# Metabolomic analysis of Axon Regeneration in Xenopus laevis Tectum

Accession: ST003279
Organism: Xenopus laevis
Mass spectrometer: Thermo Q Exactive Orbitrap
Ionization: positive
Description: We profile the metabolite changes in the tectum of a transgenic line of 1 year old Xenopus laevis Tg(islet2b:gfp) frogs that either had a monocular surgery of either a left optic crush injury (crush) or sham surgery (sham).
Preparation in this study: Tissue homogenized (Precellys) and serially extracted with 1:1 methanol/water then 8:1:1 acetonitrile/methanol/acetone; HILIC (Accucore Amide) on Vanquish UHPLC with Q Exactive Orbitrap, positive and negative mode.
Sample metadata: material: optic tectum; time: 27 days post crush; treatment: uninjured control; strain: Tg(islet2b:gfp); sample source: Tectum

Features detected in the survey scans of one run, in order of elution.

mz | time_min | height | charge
108.0810 | 1.22 | 2.6e5 | -
243.0946 | 1.22 | 2.5e5 | -
165.0477 | 1.22 | 2.5e5 | -
457.3489 | 1.22 | 2.5e5 | -
281.1099 | 1.22 | 2.5e5 | -
540.4457 | 1.22 | 2.5e5 | -
752.5142 | 1.22 | 2.5e5 | -
276.2683 | 1.22 | 2.4e5 | -
322.2943 | 1.22 | 2.4e5 | -
510.4353 | 1.22 | 2.4e5 | -
283.1745 | 1.22 | 2.4e5 | -
644.4924 | 1.22 | 2.3e5 | -
548.2990 | 1.22 | 2.3e5 | -
387.0864 | 1.22 | 2.2e5 | -
368.2883 | 1.22 | 2.2e5 | -
518.3095 | 1.22 | 2.1e5 | -
501.3747 | 1.22 | 2.1e5 | -
608.3834 | 1.22 | 2.1e5 | -
115.1231 | 1.22 | 2.1e5 | -
584.4715 | 1.22 | 2.1e5 | -
703.3785 | 1.22 | 2.0e5 | -
123.0790 | 1.23 | 4.0e5 | -
95.0608 | 1.25 | 1.2e6 | -
100.1124 | 1.25 | 8.4e5 | -
87.1003 | 1.25 | 6.8e5 | -
75.1004 | 1.25 | 4.8e5 | -
202.1798 | 1.25 | 4.6e5 | -
81.0453 | 1.25 | 4.3e5 | -
97.0764 | 1.25 | 3.8e5 | -
284.2061 | 1.25 | 2.8e5 | -
352.1815 | 1.25 | 2.6e5 | 1
101.1077 | 1.25 | 2.5e5 | -
316.2111 | 1.25 | 1.6e5 | -
69.0453 | 1.25 | 1.5e5 | -
328.2320 | 1.25 | 1.4e5 | -
472.3619 | 1.25 | 9.9e4 | -
87.0921 | 1.25 | 8.6e4 | -
304.2987 | 1.41 | 1.3e6 | -
86.0968 | 1.41 | 7.8e5 | -
102.0915 | 1.41 | 5.2e5 | -
79.9901 | 1.41 | 3.6e5 | -
88.1124 | 1.41 | 2.2e5 | -
111.0917 | 1.41 | 1.7e5 | -
87.0920 | 1.41 | 1.0e5 | -
168.1571 | 1.41 | 9.9e4 | -
79.9902 | 1.55 | 8.8e5 | -
88.1124 | 1.55 | 7.7e5 | -
95.0606 | 1.55 | 4.3e5 | -
105.1105 | 1.55 | 3.9e5 | -
106.0458 | 1.55 | 1.7e5 | -
301.0743 | 1.55 | 8.6e4 | -
547.2783 | 1.56 | 2.3e5 | 1
795.5196 | 1.56 | 1.9e5 | 1
441.3601 | 1.56 | 1.0e5 | -
869.5306 | 1.56 | 1.0e5 | -
212.1487 | 1.63 | 1.3e6 | 1
81.0452 | 1.63 | 1.3e6 | -
300.2008 | 1.63 | 1.3e6 | -
233.2007 | 1.63 | 1.2e6 | 1
344.2269 | 1.63 | 1.2e6 | 1
305.1562 | 1.63 | 1.2e6 | 1
261.1302 | 1.63 | 1.2e6 | 1
268.2111 | 1.63 | 1.1e6 | 1
263.0882 | 1.63 | 1.1e6 | 1
256.1747 | 1.63 | 1.1e6 | 1
438.3776 | 1.63 | 1.1e6 | 1
482.4037 | 1.63 | 1.1e6 | 1
346.3095 | 1.63 | 1.1e6 | 1
123.0790 | 1.63 | 1.0e6 | -
173.1070 | 1.63 | 1.0e6 | 1
125.1072 | 1.63 | 9.6e5 | -
353.1443 | 1.63 | 9.5e5 | 1
87.1002 | 1.63 | 9.5e5 | -
421.3160 | 1.63 | 9.4e5 | 1
388.2528 | 1.63 | 9.2e5 | 1
399.2495 | 1.63 | 9.0e5 | 1
228.2681 | 1.63 | 9.0e5 | 1
273.1665 | 1.63 | 8.9e5 | -
526.4298 | 1.63 | 8.7e5 | 1
410.3464 | 1.63 | 8.5e5 | 1
106.0459 | 1.63 | 8.4e5 | -
219.0945 | 1.63 | 8.3e5 | -
118.0863 | 1.63 | 8.1e5 | -
867.5229 | 1.63 | 7.9e5 | 1
394.3515 | 1.63 | 7.9e5 | 1
296.2940 | 1.63 | 7.6e5 | -
100.1123 | 1.63 | 7.4e5 | -
488.3565 | 1.63 | 7.4e5 | 1
454.3724 | 1.63 | 7.3e5 | 1
195.1223 | 1.63 | 7.2e5 | 1
576.4087 | 1.63 | 7.1e5 | 1
532.3826 | 1.63 | 7.0e5 | 1
432.2790 | 1.63 | 7.0e5 | 1
424.3619 | 1.63 | 6.9e5 | 1
468.3882 | 1.63 | 6.9e5 | 1
680.4784 | 1.63 | 6.9e5 | 1
299.1204 | 1.63 | 6.8e5 | 1
69.0453 | 1.63 | 6.7e5 | -
398.2404 | 1.63 | 6.7e5 | -
326.3772 | 1.63 | 6.6e5 | -
312.2888 | 1.63 | 6.6e5 | -
460.2677 | 1.63 | 6.6e5 | 1
144.9819 | 1.63 | 6.6e5 | -
365.1563 | 1.63 | 6.5e5 | -
498.3983 | 1.63 | 6.5e5 | 1
566.3438 | 1.63 | 6.3e5 | 1
139.1227 | 1.63 | 6.3e5 | -
366.3203 | 1.63 | 6.2e5 | 1
318.2783 | 1.63 | 6.1e5 | 1
570.4556 | 1.63 | 6.1e5 | 1
443.3331 | 1.63 | 6.0e5 | -
453.1661 | 1.63 | 5.9e5 | -
610.3700 | 1.63 | 5.7e5 | 1
277.1042 | 1.63 | 5.6e5 | -
440.3569 | 1.63 | 5.6e5 | -
132.0030 | 1.63 | 5.6e5 | -
396.3308 | 1.63 | 5.5e5 | -
349.1822 | 1.63 | 5.5e5 | -
620.4349 | 1.63 | 5.4e5 | 1
251.1846 | 1.63 | 5.4e5 | -
476.3051 | 1.63 | 5.4e5 | -
141.1383 | 1.63 | 5.3e5 | -
512.4140 | 1.63 | 5.2e5 | 1
321.1302 | 1.63 | 5.1e5 | -
314.3044 | 1.63 | 5.0e5 | 1
270.2784 | 1.63 | 5.0e5 | -
522.3178 | 1.63 | 5.0e5 | 1
487.3591 | 1.63 | 4.9e5 | -
415.3018 | 1.63 | 4.9e5 | 1
597.3384 | 1.63 | 4.9e5 | -
587.2733 | 1.63 | 4.8e5 | -
111.0918 | 1.63 | 4.8e5 | -
542.4243 | 1.63 | 4.7e5 | 1
324.1502 | 1.63 | 4.6e5 | 1
484.3825 | 1.63 | 4.6e5 | 1
90.9770 | 1.63 | 4.6e5 | -
231.1267 | 1.63 | 4.6e5 | -
337.1454 | 1.63 | 4.5e5 | 1
553.3123 | 1.63 | 4.5e5 | -
654.3961 | 1.63 | 4.4e5 | 1
380.3359 | 1.63 | 4.4e5 | 1
348.3251 | 1.63 | 4.4e5 | 1
444.3303 | 1.63 | 4.2e5 | 1
409.1823 | 1.63 | 4.2e5 | -
352.3047 | 1.63 | 4.2e5 | -
528.4089 | 1.63 | 4.2e5 | 1
452.3205 | 1.63 | 4.1e5 | -
614.4817 | 1.63 | 4.1e5 | 1
277.1133 | 1.63 | 4.1e5 | -
233.0781 | 1.63 | 4.1e5 | -
301.0745 | 1.63 | 4.0e5 | -
399.3070 | 1.63 | 4.0e5 | -
313.3203 | 1.63 | 4.0e5 | -
664.4610 | 1.63 | 3.9e5 | 1
503.3331 | 1.63 | 3.9e5 | -
116.1071 | 1.63 | 3.8e5 | -
459.3279 | 1.63 | 3.8e5 | 1
556.4400 | 1.63 | 3.8e5 | 1
411.1608 | 1.63 | 3.8e5 | -
121.9744 | 1.63 | 3.7e5 | -
708.5090 | 1.63 | 3.7e5 | 1
631.2993 | 1.63 | 3.7e5 | -
153.1383 | 1.63 | 3.7e5 | -
429.3175 | 1.63 | 3.7e5 | -
641.3644 | 1.63 | 3.6e5 | -
393.2083 | 1.63 | 3.5e5 | -
220.0792 | 1.63 | 3.5e5 | -
698.4221 | 1.63 | 3.5e5 | 1
164.0397 | 1.63 | 3.4e5 | -
401.2863 | 1.63 | 3.4e5 | -
547.3593 | 1.63 | 3.4e5 | -
132.1017 | 1.63 | 3.4e5 | -
685.3908 | 1.63 | 3.4e5 | -
414.2141 | 1.63 | 3.3e5 | -
449.2861 | 1.63 | 3.3e5 | -
478.2917 | 1.63 | 3.3e5 | 1
493.3122 | 1.63 | 3.3e5 | 1
208.1174 | 1.63 | 3.3e5 | -
453.2084 | 1.63 | 3.3e5 | -
258.2784 | 1.63 | 3.2e5 | -
271.2736 | 1.63 | 3.2e5 | -
509.2863 | 1.63 | 3.2e5 | -
708.4867 | 1.63 | 3.2e5 | 1
473.3436 | 1.63 | 3.1e5 | -
543.2473 | 1.63 | 3.1e5 | -
368.4241 | 1.63 | 3.1e5 | -
445.3121 | 1.63 | 3.0e5 | -
118.1227 | 1.63 | 3.0e5 | -
242.2836 | 1.63 | 3.0e5 | -
328.2319 | 1.63 | 3.0e5 | -
299.3052 | 1.63 | 3.0e5 | -
519.3281 | 1.63 | 3.0e5 | -
146.9800 | 1.63 | 3.0e5 | -
158.1537 | 1.63 | 2.9e5 | -
520.3312 | 1.63 | 2.9e5 | -
366.2910 | 1.63 | 2.9e5 | -
330.3146 | 1.63 | 2.9e5 | -
459.3070 | 1.63 | 2.9e5 | -
483.2472 | 1.63 | 2.9e5 | -
586.4504 | 1.63 | 2.9e5 | 1
